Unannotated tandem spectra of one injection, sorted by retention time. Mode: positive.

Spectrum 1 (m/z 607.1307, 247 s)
# M/Z Int.
607.1305 999
100.1106 353
133.0870 29
101.1160 27
303.1732 27
180.1024 24
605.2997 18
129.0898 13
604.4097 12
293.1126 10
177.1109 10
232.1281 9
313.1532 9
524.0922 9
124.0765 9
279.1323 9
89.0621 8
456.7054 8

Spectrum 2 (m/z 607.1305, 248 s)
# M/Z Int.
607.1295 999
100.1111 392
180.1024 34
101.1157 31
303.1694 23
605.2976 15
604.3820 13
272.9403 11
317.1481 11
246.9238 10
484.2549 10
133.0867 10
315.1648 10
315.1307 9
587.2964 9
301.1598 8
533.2662 8
550.1154 8

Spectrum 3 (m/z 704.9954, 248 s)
# M/Z Int.
372.8212 999
704.9942 597
373.8277 122
217.9217 98
702.7343 45
187.0740 40
633.9310 39
216.1018 35
245.9127 34
373.1924 32
89.0574 31
377.2352 26
245.0967 25
244.0943 24
703.3768 22
188.0803 20
349.2115 20
177.1183 19

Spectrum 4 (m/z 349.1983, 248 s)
# M/Z Int.
349.1953 999
347.1787 331
81.0684 273
177.1253 213
333.1938 199
161.1087 196
313.2062 196
225.1123 192
107.0837 182
187.0715 179
215.1037 179
166.0342 172
330.1105 169
91.0548 159
135.0764 159
195.1184 159
179.0669 152
313.1829 149

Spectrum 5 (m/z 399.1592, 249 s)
# M/Z Int.
143.0812 999
304.1107 116
128.0506 103
174.0560 93
144.0862 74
397.2430 62
261.1039 61
115.0510 60
397.2107 56
381.2744 55
278.1338 54
123.0775 47
235.1649 47
331.1922 47
208.0260 45
155.0849 43
215.1451 41
379.2498 41

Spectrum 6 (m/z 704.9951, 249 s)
# M/Z Int.
372.8210 999
704.9956 789
373.8249 73
244.0932 54
187.0746 52
217.9200 50
216.1016 33
245.9167 23
633.9260 21
89.0579 19
188.0772 19
634.9320 18
375.2107 17
351.2130 14
245.0949 13
374.8250 11

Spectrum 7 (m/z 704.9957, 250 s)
# M/Z Int.
372.8211 999
704.9963 925
373.8224 67
217.9213 66
244.0977 65
633.9252 41
187.0741 39
216.1003 37
634.9223 17
375.2171 15
373.1922 13
376.2159 12
245.0950 12
315.1378 12
351.2089 12
374.8251 10
349.1912 10
159.0825 10

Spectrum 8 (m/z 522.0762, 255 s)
# M/Z Int.
522.0765 999
246.9230 428
451.0038 56
247.9259 36
478.0776 29
318.0001 28
304.9234 25
520.2626 21
479.0924 19
423.2044 18
519.0982 16
177.1083 16
272.9400 15
518.7424 14
281.1843 13
304.1926 13
306.8904 13
111.0749 12

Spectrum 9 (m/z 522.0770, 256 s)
# M/Z Int.
522.0756 999
246.9240 525
187.0771 42
451.0006 36
247.9247 34
133.0848 22
478.0970 20
520.2754 18
520.3237 17
291.1926 16
233.1639 15
272.9407 15
301.1505 15
351.1465 14
144.0785 13
117.0672 13
435.1010 12
140.0697 12

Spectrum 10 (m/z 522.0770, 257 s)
# M/Z Int.
522.0765 999
246.9230 494
247.9312 36
478.0907 35
317.9940 30
272.9345 26
187.0759 21
387.2100 17
520.3050 16
177.1116 16
207.0510 16
295.2315 16
145.0887 15
151.0777 14
131.0843 14
133.0816 14
89.0583 14
520.2438 14

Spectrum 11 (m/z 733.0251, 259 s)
# M/Z Int.
733.0267 999
100.1108 552
305.1499 41
375.2168 41
403.2095 41
372.8308 35
387.2030 32
353.2314 31
351.2155 30
401.2293 28
385.1522 25
398.8380 25
405.1714 24
151.0708 24
402.2318 23
591.2858 23
369.1634 22
383.1987 22

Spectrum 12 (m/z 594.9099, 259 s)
# M/Z Int.
372.8200 999
299.1385 177
205.0834 166
594.9026 104
217.9209 84
576.9109 80
373.8243 75
187.0733 71
89.0588 69
193.1062 57
407.2193 57
592.3413 57
212.1494 55
501.1832 55
169.0214 54
457.7060 54
189.1097 53
385.0776 53

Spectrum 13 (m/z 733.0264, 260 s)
# M/Z Int.
733.0268 999
100.1105 440
372.8229 39
101.1150 38
398.8325 14
375.2207 11
351.2199 10
403.1992 8
392.2110 8
377.2337 8
387.1749 8
405.2249 7
731.4377 6
731.3710 6
389.1963 5

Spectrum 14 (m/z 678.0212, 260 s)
# M/Z Int.
678.0206 999
351.2140 116
100.1100 86
352.2095 50
133.0859 43
676.0054 40
181.0534 38
349.1940 34
319.2446 33
419.1820 32
347.1885 31
353.2250 31
311.1494 30
535.2521 29
195.1390 29
225.7724 29
676.3718 28
102.0694 27

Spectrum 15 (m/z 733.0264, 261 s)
# M/Z Int.
733.0269 999
100.1109 394
372.8197 32
101.1133 29
398.8358 23
377.2321 8
86.0958 7
375.2138 7
379.2415 6

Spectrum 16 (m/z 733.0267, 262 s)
# M/Z Int.
733.0272 999
100.1110 391
372.8212 25
101.1139 19
398.8348 17
379.2465 8
375.2109 5

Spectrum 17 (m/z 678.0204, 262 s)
# M/Z Int.
678.0214 999
100.1106 104
349.1967 85
352.2155 75
177.1163 68
86.0932 61
143.0818 58
379.2424 54
351.2130 51
676.3260 47
676.0200 38
182.0834 36
351.1846 34
391.2103 34
353.2253 32
267.1527 31
211.7671 30
316.0948 30

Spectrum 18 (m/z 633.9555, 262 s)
# M/Z Int.
633.9608 999
372.8250 493
544.8838 254
562.8907 212
299.1380 194
305.1789 168
217.9193 141
631.2386 141
175.0414 138
631.3183 138
631.3645 123
553.7404 117
390.2042 114
399.1180 114
273.1317 111
246.1536 108
284.2195 108
237.1318 105

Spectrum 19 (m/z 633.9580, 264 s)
# M/Z Int.
633.9517 999
372.8262 368
133.0858 225
544.8716 202
195.1126 186
299.1522 148
243.1583 143
304.1129 140
632.3873 133
620.8917 130
631.2435 128
487.2308 125
631.3131 125
398.8403 123
379.2604 115
628.1393 115
619.2760 110
134.9178 102

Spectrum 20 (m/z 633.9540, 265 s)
# M/Z Int.
633.9554 999
372.8213 429
89.0577 211
221.1392 185
124.0855 162
222.1083 139
562.8727 139
197.1537 127
338.9630 127
592.9765 127
131.0667 122
394.2016 122
305.1956 119
322.1170 119
411.2495 119
213.1336 116
300.1885 116
632.3430 116

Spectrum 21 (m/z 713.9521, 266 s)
# M/Z Int.
633.9945 999
615.9868 564
544.9048 382
634.9973 241
616.9891 236
249.0525 172
545.9102 153
375.9537 137
372.8202 131
711.4456 126
712.3294 113
171.0811 110
293.2027 104
361.1838 104
365.1917 97
391.1789 90
307.1819 88
633.9122 88

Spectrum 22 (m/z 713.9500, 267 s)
# M/Z Int.
633.9952 999
615.9827 332
544.9111 329
635.0053 219
372.8193 178
249.0526 157
375.9562 148
185.1270 75
275.0914 72
307.1762 71
392.1766 68
167.0328 67
636.0061 64
177.1125 62
213.0885 62
265.0500 61
389.1953 60
698.4455 60

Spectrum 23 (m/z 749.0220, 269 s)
# M/Z Int.
749.0215 999
86.0955 218
398.8311 181
372.8178 134
393.2257 116
393.2093 112
399.2169 98
397.1950 83
373.1971 75
401.2290 55
293.2102 53
417.2260 53
375.2121 50
187.0734 44
181.0818 43
435.1980 41
98.0942 40
133.0855 40

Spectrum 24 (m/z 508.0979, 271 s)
# M/Z Int.
505.3349 999
508.0978 712
506.3411 428
419.0148 289
250.0576 133
246.9258 120
437.0242 77
248.0869 73
448.9814 63
235.0758 62
199.1247 61
354.2733 58
143.0835 56
251.0629 53
505.2597 52
203.1187 49
482.7415 49
387.1505 48

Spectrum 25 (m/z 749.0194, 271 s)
# M/Z Int.
749.0235 999
398.8352 341
86.0948 238
372.8232 201
393.2302 136
399.2158 135
373.1973 114
421.2579 114
398.1914 105
417.2303 100
116.1072 97
378.2198 79
419.2356 78
747.0443 78
375.2093 75
401.2284 70
391.2051 66
397.1946 64

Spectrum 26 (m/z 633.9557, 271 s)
# M/Z Int.
633.9561 999
372.8222 776
133.0828 144
271.1436 144
273.1184 114
89.0573 106
299.1388 97
375.9578 97
632.4028 96
608.3834 88
562.8851 87
631.3236 84
146.0873 79
327.1281 76
377.2233 73
245.1391 70
398.8377 67
90.0629 63

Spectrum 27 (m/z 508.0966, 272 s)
# M/Z Int.
505.3340 999
508.0927 980
419.0159 645
246.9255 560
506.3325 254
250.0583 229
133.0829 185
199.1503 157
197.1349 150
131.0521 147
372.2168 144
163.1133 138
171.0795 138
368.2740 138
221.0584 125
242.0709 113
377.9786 113
390.7233 113

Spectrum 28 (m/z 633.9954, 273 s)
# M/Z Int.
633.9929 999
372.8205 261
375.9581 137
544.9117 128
249.0556 68
177.1096 42
89.0588 42
562.9291 33
173.0976 30
545.9063 29
373.8166 28
631.3735 26
601.3343 25
631.3414 25
131.0485 25
373.1866 25
632.4724 25
133.0853 23

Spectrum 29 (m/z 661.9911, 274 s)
# M/Z Int.
661.9887 999
133.0838 209
372.8233 135
351.2182 133
80.0528 113
305.1455 102
89.0596 96
659.2593 86
659.3320 86
262.1306 80
211.1223 78
99.0823 72
320.1885 72
520.7276 72
163.9703 70
407.2032 66
113.9181 65
421.2107 65

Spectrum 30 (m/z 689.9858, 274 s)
# M/Z Int.
689.9780 999
686.3066 273
375.2140 212
100.1108 199
177.1156 159
124.0813 151
131.0837 151
328.8357 138
373.1953 130
413.2197 130
89.0574 127
146.0912 127
159.1078 122
678.3191 117
251.1177 114
221.1416 111
277.1187 109
490.2108 109

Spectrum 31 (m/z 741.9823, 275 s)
# M/Z Int.
662.0263 999
375.2153 326
663.0250 288
391.2161 195
393.2237 191
373.2046 182
377.2267 172
376.2178 140
389.1895 138
389.2248 120
417.2234 109
86.0975 97
89.0630 97
415.2007 95
163.0672 91
357.2094 91
363.1837 87
401.2198 87

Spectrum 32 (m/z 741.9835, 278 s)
# M/Z Int.
662.0257 999
644.0151 791
645.0187 362
663.0286 172
375.2091 118
100.1109 112
389.1919 107
415.2064 72
417.2137 66
349.1997 60
373.1985 58
392.2157 58
86.0930 57
377.2281 53
367.1769 50
430.2546 48
379.2391 47
391.1831 45

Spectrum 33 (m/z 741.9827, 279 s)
# M/Z Int.
662.0235 999
644.0143 909
663.0281 343
645.0182 220
100.1116 94
417.2275 84
375.2144 83
373.1949 76
389.1919 72
379.2433 70
741.9786 68
413.1960 67
415.2047 67
377.2287 57
740.4517 57
739.4573 53
664.0293 47
377.1732 34

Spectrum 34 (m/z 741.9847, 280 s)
# M/Z Int.
662.0224 999
644.0180 855
663.0311 320
645.0176 270
377.2279 174
413.1931 166
100.1096 145
415.2108 142
739.4102 104
411.2004 102
391.2084 99
373.2010 97
387.1678 94
741.9891 90
280.1747 88
401.2288 86
417.2244 82
462.2128 80

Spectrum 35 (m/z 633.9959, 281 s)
# M/Z Int.
633.9911 999
372.8210 465
375.9604 184
249.0537 168
544.9131 153
631.9807 114
89.0588 90
349.1953 57
373.8224 51
430.8214 49
282.2026 40
121.0999 39
219.0789 39
398.8474 38
133.0846 37
631.8979 36
193.0738 35
414.6975 31

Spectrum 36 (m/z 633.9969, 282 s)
# M/Z Int.
633.9937 999
372.8201 379
375.9566 139
631.9769 136
544.9109 127
249.0528 90
349.1968 48
562.9098 42
346.1837 29
126.0915 26
545.9172 26
113.9646 24
221.1407 24
217.9231 24
560.8978 23
245.0613 22
171.0928 20
173.0931 20

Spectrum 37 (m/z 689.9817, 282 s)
# M/Z Int.
689.9879 999
372.8198 166
89.0612 153
379.2440 130
131.0485 111
430.8238 105
100.1130 90
496.7989 88
687.3846 72
364.1891 71
133.0840 68
315.2406 68
668.8978 62
405.2568 60
156.1072 58
276.1553 58
471.7871 58
570.8921 58

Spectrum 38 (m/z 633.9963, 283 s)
# M/Z Int.
633.9966 999
372.8209 320
375.9568 192
544.9086 153
249.0559 134
631.9792 104
545.9059 74
221.0572 64
562.9182 49
299.1397 47
563.9191 37
131.0486 36
250.0631 32
284.1084 30
398.8403 29
177.1132 25
321.0868 25
403.9877 25

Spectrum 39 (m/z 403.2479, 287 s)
# M/Z Int.
403.2428 999
401.2292 466
385.2310 70
93.0661 67
387.3116 52
183.0800 38
355.2601 38
366.0852 36
379.0007 35
203.1443 34
386.2392 34
336.1410 33
348.2647 33
129.0053 32
183.1310 31
385.3089 31
401.3702 31
225.1631 30

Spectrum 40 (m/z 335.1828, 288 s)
# M/Z Int.
335.1805 999
333.2053 427
317.2092 223
301.2193 167
161.0916 105
93.0685 99
189.1678 99
133.0993 92
95.0813 90
319.2189 87
318.2125 81
263.1747 78
203.1637 77
171.1158 76
175.1459 74
299.2002 74
203.1877 73
134.1036 70

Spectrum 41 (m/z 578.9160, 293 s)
# M/Z Int.
372.8222 999
265.0496 568
560.9053 499
391.9534 367
147.0424 171
237.0524 163
217.9198 137
578.9108 130
373.8250 126
297.1236 123
561.9110 111
189.0872 98
266.0531 80
392.9565 72
518.8651 72
148.0466 45
245.9129 44
181.0647 42

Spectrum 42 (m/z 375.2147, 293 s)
# M/Z Int.
375.2122 999
373.1958 271
357.2739 126
119.0868 72
121.0972 53
355.2617 47
181.0511 41
297.1761 37
161.1267 35
373.1382 35
323.2039 35
135.0818 34
165.1271 33
358.2032 31
306.2016 29
147.1122 28
357.1975 28
247.1690 27

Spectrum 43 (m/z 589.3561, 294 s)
# M/Z Int.
589.3541 999
457.3692 179
303.1685 71
247.1312 67
95.0461 63
586.2909 59
508.1013 54
131.0647 52
531.2798 51
222.1510 48
437.0217 48
221.1482 47
587.2961 47
425.3342 46
509.0952 45
221.1954 44
424.3590 44
133.0738 41

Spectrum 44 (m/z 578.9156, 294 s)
# M/Z Int.
372.8206 999
265.0488 651
560.9053 586
578.9172 302
391.9535 288
147.0426 241
237.0533 189
189.0906 184
561.9053 175
266.0504 155
217.9200 115
297.1228 91
392.9550 75
390.9478 70
373.8300 65
238.0596 58
518.8513 58
245.9140 49

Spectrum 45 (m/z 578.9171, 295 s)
# M/Z Int.
372.8195 999
265.0482 907
560.9095 456
391.9518 386
147.0414 209
373.8188 161
578.9147 145
237.0534 133
266.0467 131
217.9229 122
577.3469 114
561.9021 110
190.0940 78
237.1004 71
189.0880 70
390.9489 69
109.0608 63
519.8605 63

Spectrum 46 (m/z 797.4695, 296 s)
# M/Z Int.
423.3621 999
441.3732 814
797.4777 724
141.0159 437
442.3815 395
145.0491 284
177.0389 260
203.1711 233
372.8248 212
405.3535 206
204.1811 197
131.0847 194
443.3739 188
177.1637 185
137.1316 182
599.3994 174
119.0826 168
175.1530 168

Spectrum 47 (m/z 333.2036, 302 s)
# M/Z Int.
333.2005 999
121.0623 148
109.0653 119
107.0862 109
111.0774 92
119.0795 92
129.0672 92
79.0514 91
179.1434 91
149.0982 82
169.0983 81
299.2001 77
147.0782 74
159.0824 74
164.1144 74
297.1801 74
331.1752 74
157.0997 66

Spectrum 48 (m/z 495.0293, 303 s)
# M/Z Int.
304.9294 999
477.0157 882
308.0648 371
246.9288 365
495.0244 211
232.0467 190
262.0584 150
305.9302 134
478.0156 126
249.0553 119
477.2815 115
247.9227 100
147.1204 92
295.2352 92
263.0766 90
235.0703 85
221.0545 81
215.1506 77

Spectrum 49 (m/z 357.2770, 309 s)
# M/Z Int.
355.2648 999
355.1888 543
309.2567 412
135.1160 290
145.0991 276
147.1135 241
161.1343 226
95.0849 224
339.1943 215
247.1668 177
310.2546 154
221.1519 151
229.1601 139
321.2403 139
91.0527 136
181.1223 136
175.1454 134
199.1463 134

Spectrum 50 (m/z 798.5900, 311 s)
# M/Z Int.
413.2659 999
391.2849 512
373.2737 304
355.2619 226
408.3130 184
392.2875 130
374.2823 111
414.2700 98
309.2556 94
409.3082 92
405.2577 77
407.2704 62
407.1983 60
431.2711 47
310.2609 43
259.1715 41
305.1871 41
404.2488 39

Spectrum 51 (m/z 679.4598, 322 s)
# M/Z Int.
679.4607 999
335.2177 96
367.2139 65
337.2376 44
676.0144 43
183.0983 36
259.1818 33
474.3006 31
347.1950 29
237.0675 28
301.1503 28
128.1093 25
676.4042 25
349.1964 24
91.0543 23
371.1307 23
155.1086 21
205.1022 21

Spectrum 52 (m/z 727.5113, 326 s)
# M/Z Int.
335.2177 999
415.2828 319
336.2209 174
337.2286 96
416.2842 90
333.2050 64
357.2736 48
319.2219 44
725.3364 43
317.2055 42
375.2167 39
433.2887 37
417.2878 31
725.4066 27
377.2287 26
183.1661 23
179.1043 23
413.2587 22

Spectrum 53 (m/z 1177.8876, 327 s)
# M/Z Int.
357.2782 999
785.5941 396
358.2815 248
786.5983 212
375.2885 135
339.2692 63
787.5991 61
359.2841 43
376.2923 29
221.1528 21
767.5823 17
247.1692 17
243.2091 15
275.2000 15
195.1362 14
215.1771 14
321.2561 14
393.2979 13

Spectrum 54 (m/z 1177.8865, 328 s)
# M/Z Int.
357.2787 999
785.5941 546
786.5970 283
358.2813 268
375.2902 130
787.6007 63
339.2685 56
783.5765 43
359.2860 35
376.2908 33
221.1533 26
784.5770 22
767.5839 22
373.2734 21
355.2604 20
195.1365 19
321.2556 19
788.6000 18

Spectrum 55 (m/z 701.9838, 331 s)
# M/Z Int.
701.9813 999
126.0907 592
355.2642 203
357.2769 194
373.2686 186
293.2113 180
374.2792 159
361.2322 132
395.2890 128
161.1281 126
398.8302 126
337.2520 122
363.2593 120
184.0720 108
195.1089 108
197.1357 108
357.1502 103
385.2286 93

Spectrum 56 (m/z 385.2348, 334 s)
# M/Z Int.
385.2335 999
383.2190 558
365.3210 194
366.3197 166
87.0458 89
151.1067 89
109.1001 86
110.0677 86
157.0983 86
332.2791 86
374.2303 86
187.1473 83
221.1547 83
106.0456 80
185.1245 80
149.1225 78
331.2274 78
81.0676 75

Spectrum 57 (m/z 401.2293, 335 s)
# M/Z Int.
401.2315 999
399.2216 206
399.3280 69
81.0682 61
267.1949 58
285.1515 58
364.2028 56
248.2144 53
383.3149 50
237.1443 43
302.1713 43
151.0188 42
189.1604 42
343.1114 42
385.2872 42
397.6923 42
119.0841 40
223.1690 40

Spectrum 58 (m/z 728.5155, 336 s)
# M/Z Int.
131.0683 999
203.1252 526
725.3386 477
665.3147 224
361.2415 218
385.2342 199
711.4832 192
401.2282 188
712.4883 179
117.0920 177
347.2391 170
726.3375 158
545.2807 140
275.1829 136
605.3010 136
728.5214 130
725.4233 117
391.2478 112

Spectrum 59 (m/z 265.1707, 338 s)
# M/Z Int.
91.0523 999
235.1798 705
131.0838 685
168.9907 626
175.1459 587
130.0484 529
231.1790 529
109.0383 509
99.0787 490
135.1125 451
88.0753 352
108.8550 352
121.1003 352

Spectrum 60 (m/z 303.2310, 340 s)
# M/Z Int.
303.2324 999
301.2148 325
121.1033 160
107.0833 147
147.1146 131
285.2143 108
135.0800 104
205.1552 102
233.1476 101
244.1685 95
119.0848 92
167.1077 79
231.1685 77
163.0635 74
105.0663 68
133.0980 68
161.0938 66
120.0823 63

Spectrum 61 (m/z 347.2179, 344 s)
# M/Z Int.
347.2204 999
329.2422 231
271.1854 155
331.2346 139
331.1966 136
213.1593 133
328.2221 114
145.1009 103
163.1117 98
269.1953 98
211.1739 95
345.2388 95
161.1298 84
175.1124 84
227.1501 84
111.0798 82
123.0476 82
85.0626 79

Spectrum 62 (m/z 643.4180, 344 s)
# M/Z Int.
333.2013 999
347.2242 123
641.3450 107
100.0761 91
334.2060 85
331.1866 80
640.3882 78
155.0922 64
640.3077 61
337.2317 56
335.2160 51
177.1154 48
285.2191 48
243.1163 46
277.2074 43
562.3588 43
431.2379 42
181.0965 41

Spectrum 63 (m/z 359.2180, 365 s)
# M/Z Int.
359.2185 999
357.2747 115
221.1575 88
147.1167 72
357.2030 68
323.2557 55
189.1257 53
210.1181 53
354.1895 49
93.0709 47
133.0273 45
145.0988 45
137.1296 43
165.1613 41
182.1248 41
211.1368 41
353.0551 41
343.2164 39

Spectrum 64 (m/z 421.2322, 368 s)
# M/Z Int.
421.2368 999
141.0869 125
419.2839 118
221.0501 112
154.0820 110
419.2486 110
321.1458 107
391.0211 92
419.1722 84
149.0255 82
238.1798 82
351.1784 82
369.1990 77
319.1985 74
95.0432 64
381.1454 64
109.0572 61
189.1626 61

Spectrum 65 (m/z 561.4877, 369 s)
# M/Z Int.
561.4871 999
559.4717 104
89.0594 94
133.0854 88
307.2633 84
491.4032 72
543.4758 72
372.8213 69
377.3454 57
559.3356 51
177.1074 50
477.3927 47
144.0753 47
166.0898 45
188.1030 45
265.1497 44
391.3517 44
81.0679 42

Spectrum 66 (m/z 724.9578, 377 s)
# M/Z Int.
724.9590 999
133.0853 428
722.4858 408
177.1103 262
722.9811 243
89.0583 223
291.2265 171
247.2063 129
121.0641 102
716.4498 100
407.2048 81
716.9466 80
221.1369 70
87.0419 68
714.4655 61
147.0814 54
723.4272 52
165.0892 47

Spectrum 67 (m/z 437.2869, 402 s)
# M/Z Int.
437.2859 999
140.0695 212
423.3585 163
155.0292 161
98.9843 154
255.2088 101
163.1462 98
209.0585 81
239.1491 75
135.1127 71
217.1977 68
189.1654 65
271.2423 58
149.1318 52
421.3432 52
185.1699 50
187.1485 46
205.1966 45

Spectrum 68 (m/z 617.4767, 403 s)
# M/Z Int.
321.2392 999
322.2410 135
299.2573 30
319.2227 21
540.0037 19
323.2446 18
300.2606 12
476.0045 11
393.9688 11

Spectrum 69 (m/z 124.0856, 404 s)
# M/Z Int.
124.0857 999
83.0595 158

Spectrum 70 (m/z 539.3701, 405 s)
# M/Z Int.
133.0846 999
177.1117 830
539.3739 402
144.0765 398
530.8604 359
188.1014 355
210.1187 342
530.3634 342
89.0563 303
221.1383 294
227.2443 285
439.2471 238
97.0986 229
199.1225 221
265.1500 208
531.3799 203
175.1323 190
80.0523 182

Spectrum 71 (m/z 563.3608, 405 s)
# M/Z Int.
563.3605 999
561.3922 166
560.8883 128
89.0576 122
561.0854 107
177.1103 97
552.3580 97
133.0835 88
552.8644 87
553.3759 87
461.2763 79
560.8587 74
383.3267 72
188.1042 65
561.3242 60
380.2794 57
83.0772 53
155.0988 52

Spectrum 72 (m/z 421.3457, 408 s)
# M/Z Int.
421.3441 999
330.1638 124
133.1001 120
95.0843 111
129.0166 108
187.1466 107
229.1930 103
203.1770 102
361.2261 102
109.1019 101
273.0935 97
89.0586 96
119.0878 95
217.1989 90
185.0770 86
205.1567 84
159.1144 82
215.1771 81

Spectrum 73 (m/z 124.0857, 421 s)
# M/Z Int.
124.0864 999
107.0622 19

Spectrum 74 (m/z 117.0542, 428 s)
# M/Z Int.
116.0664 999
117.0773 932
117.0469 466
117.0982 466

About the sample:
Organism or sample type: Homo sapiens
MS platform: maXis
Study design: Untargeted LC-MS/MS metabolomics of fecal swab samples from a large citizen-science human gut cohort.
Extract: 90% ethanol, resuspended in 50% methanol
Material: feces
Clinical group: unhealthy (not otherwise specified)
Data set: AmericanGut3K dataset
